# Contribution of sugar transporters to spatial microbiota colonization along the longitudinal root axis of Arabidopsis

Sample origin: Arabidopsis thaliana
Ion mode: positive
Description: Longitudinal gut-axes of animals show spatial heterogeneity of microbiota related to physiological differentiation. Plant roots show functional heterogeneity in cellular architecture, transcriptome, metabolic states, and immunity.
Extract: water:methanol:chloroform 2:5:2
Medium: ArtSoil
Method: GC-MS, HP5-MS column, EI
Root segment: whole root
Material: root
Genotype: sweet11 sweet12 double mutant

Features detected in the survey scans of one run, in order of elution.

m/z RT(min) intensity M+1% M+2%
93.0 23.32 5.8e3 - -
111.1 23.32 4.7e3 - -
123.1 23.32 4.6e3 - -
233.1 23.32 3.6e3 - -
132.0 23.32 2.9e3 - -
289.2 23.32 2.9e3 - -
367.3 23.32 1.3e4 30 10
472.4 23.32 1.3e4 43 14
145.1 23.32 1.2e4 - -
255.1 23.32 1.0e4 25 -
119.1 23.32 9.7e3 - -
159.1 23.32 9.4e3 - -
81.1 23.32 8.4e3 - -
105.1 23.32 8.2e3 - -
261.2 23.32 7.1e3 21 -
163.1 23.32 6.7e3 21 -
143.0 23.32 6.5e3 - -
91.0 23.32 6.0e3 - -
160.1 23.32 5.6e3 - -
213.1 23.32 5.3e3 - -
120.1 23.32 5.2e3 - -
189.1 23.32 4.6e3 - -
67.0 23.32 4.4e3 - -
175.1 23.32 3.7e3 - -
215.1 23.32 3.6e3 - -
146.1 23.32 3.6e3 - -
157.0 23.32 3.6e3 - -
155.0 23.32 3.5e3 - -
151.0 23.32 3.2e3 - -
106.0 23.32 3.0e3 - -
108.0 23.32 2.8e3 - -
95.1 23.33 1.2e4 - -
161.1 23.33 7.6e3 - -
71.1 23.33 6.7e3 - -
83.1 23.33 5.5e3 - -
203.1 23.33 4.9e3 - -
457.4 23.33 4.7e3 40 11
315.1 23.33 3.2e3 31 -
229.1 23.33 3.0e3 - -
201.1 23.33 2.6e3 - -
199.1 23.33 2.6e3 - -
247.2 23.33 2.5e3 - -
162.1 23.33 2.5e3 - -
342.3 23.33 8.6e3 - -
173.1 23.33 4.2e3 - -
137.1 23.33 3.3e3 - -
259.1 23.33 3.1e3 - -
243.1 23.33 2.8e3 - -
125.1 23.33 2.8e3 - -
169.0 23.33 2.8e3 - -
257.1 23.33 5.4e3 - -
258.1 23.34 4.2e3 - -
361.1 23.34 2.6e3 - -
232.1 23.34 4.6e3 - -
171.1 23.52 5.1e3 - -
187.1 23.52 4.8e3 - -
239.1 23.52 4.4e3 - -
94.1 23.52 2.8e3 - -
273.2 23.52 2.7e3 - -
345.2 23.52 2.7e3 - -
69.1 23.52 2.3e4 - -
133.1 23.52 2.3e4 - -
81.1 23.52 2.1e4 - -
119.1 23.52 1.4e4 - -
131.0 23.52 1.4e4 - -
105.1 23.52 1.2e4 - -
93.1 23.52 1.1e4 - -
351.3 23.52 1.1e4 - -
135.1 23.52 1.1e4 17 -
121.1 23.52 9.5e3 - -
130.0 23.52 8.2e3 - -
157.1 23.52 8.2e3 - -
173.1 23.52 8.2e3 - -
67.0 23.52 7.6e3 - -
117.0 23.52 6.9e3 - -
120.1 23.52 6.2e3 - -
146.1 23.52 5.4e3 - -
243.2 23.52 5.3e3 21 -
352.3 23.52 5.2e3 - -
344.2 23.52 4.9e3 - -
185.1 23.52 4.7e3 - -
227.1 23.52 4.6e3 - -
137.1 23.52 4.5e3 - -
175.1 23.52 4.4e3 - -
197.1 23.52 4.4e3 - -
214.1 23.52 3.9e3 - -
229.1 23.52 3.8e3 - -
108.0 23.52 3.3e3 - -
353.3 23.52 3.2e3 - -
110.1 23.52 2.9e3 - -
225.1 23.52 2.8e3 - -
183.1 23.52 2.7e3 - -
212.1 23.52 2.6e3 - -
122.1 23.52 2.5e3 - -
159.1 23.52 1.8e4 - -
145.1 23.52 1.7e4 - -
253.1 23.52 1.6e4 - -
355.3 23.52 1.4e4 27 14
97.1 23.52 1.3e4 - -
95.1 23.52 1.3e4 - -
107.1 23.52 1.2e4 - -
379.3 23.52 1.2e4 32 8
139.1 23.52 1.1e4 19 -
213.1 23.52 1.1e4 - -
161.1 23.52 9.8e3 19 -
109.1 23.52 9.4e3 - -
143.1 23.52 9.3e3 - -
91.0 23.52 9.3e3 - -
215.2 23.52 9.0e3 - -
354.3 23.52 8.0e3 - -
343.2 23.52 7.7e3 - -
71.1 23.52 7.3e3 - -
283.1 23.52 6.9e3 30 23
254.1 23.52 6.7e3 - -
123.1 23.52 6.4e3 - -
199.1 23.52 6.4e3 - -
271.2 23.52 6.4e3 27 -
372.3 23.52 5.7e3 36 14
155.1 23.52 5.2e3 - -
160.1 23.52 5.0e3 - -
189.1 23.52 5.0e3 - -
158.1 23.52 4.9e3 - -
134.0 23.52 4.9e3 - -
211.1 23.52 4.9e3 - -
469.4 23.52 4.7e3 42 19
163.0 23.52 4.4e3 - -
228.1 23.52 4.4e3 - -
201.1 23.52 4.2e3 - -
169.1 23.52 4.1e3 - -
241.2 23.52 4.1e3 - -
82.1 23.52 3.7e3 - -
144.0 23.52 3.5e3 - -
156.0 23.52 3.4e3 - -
106.1 23.52 3.2e3 - -
70.1 23.52 3.2e3 - -
203.1 23.52 2.9e3 - -
295.2 23.52 2.9e3 - -
240.1 23.52 2.8e3 - -
216.1 23.52 2.7e3 - -
330.2 23.52 2.6e3 - -
309.2 23.52 2.6e3 - -
172.1 23.52 2.5e3 - -
132.0 23.52 4.1e3 - -
169.0 23.67 7.7e3 - -
363.1 23.67 2.8e3 - -
245.0 23.67 2.7e3 - -
129.0 23.67 9.1e3 - -
362.1 23.67 6.9e3 - -
219.0 23.67 5.1e3 27 -
205.0 23.67 4.8e3 - -
305.1 23.67 3.8e3 - -
262.1 23.67 2.9e3 - -
450.2 23.68 1.7e4 42 26
361.2 23.68 1.6e4 - -
321.1 23.68 1.5e4 29 16
394.2 23.68 1.3e4 - -
232.1 23.68 9.7e3 - -
103.0 23.68 8.5e3 - -
395.2 23.68 6.2e3 28 10
243.1 23.68 6.1e3 28 -
271.1 23.68 5.9e3 31 19
233.1 23.68 3.2e3 - -
320.1 23.68 3.2e3 - -
306.1 23.68 2.8e3 - -
319.1 23.68 3.0e3 - -
231.1 23.68 2.7e3 - -
295.1 23.70 1.1e4 29 26
369.1 23.70 5.7e3 37 29
415.0 23.70 3.2e3 - -
401.0 23.70 2.8e3 - -
324.9 23.70 2.5e3 - -
341.0 23.70 1.0e4 - -
431.1 23.70 5.9e3 37 16
342.0 23.70 4.1e3 - -
429.1 23.71 1.8e4 45 -
282.0 23.71 9.6e3 - -
503.2 23.71 8.2e3 44 -
505.1 23.71 2.8e3 40 16
145.0 23.71 2.5e3 - -
482.4 23.91 2.6e3 - -
174.1 23.92 1.2e4 - -
110.1 23.92 8.8e3 - -
221.2 23.92 8.2e3 - -
104.1 23.92 4.1e3 - -
89.0 23.92 3.8e3 - -
167.0 23.92 3.5e3 - -
154.1 23.92 3.0e3 - -
61.0 23.92 2.8e3 - -
291.2 23.92 2.6e3 29 26
83.1 23.92 2.2e4 - -
177.1 23.92 2.1e4 - -
155.1 23.92 2.1e4 - -
229.2 23.92 1.4e4 22 -
132.1 23.92 1.4e4 - -
144.1 23.92 1.3e4 - -
151.1 23.92 1.3e4 - -
214.1 23.92 1.3e4 - -
99.1 23.92 1.2e4 13 -
287.2 23.92 1.1e4 - -
197.1 23.92 1.0e4 - -
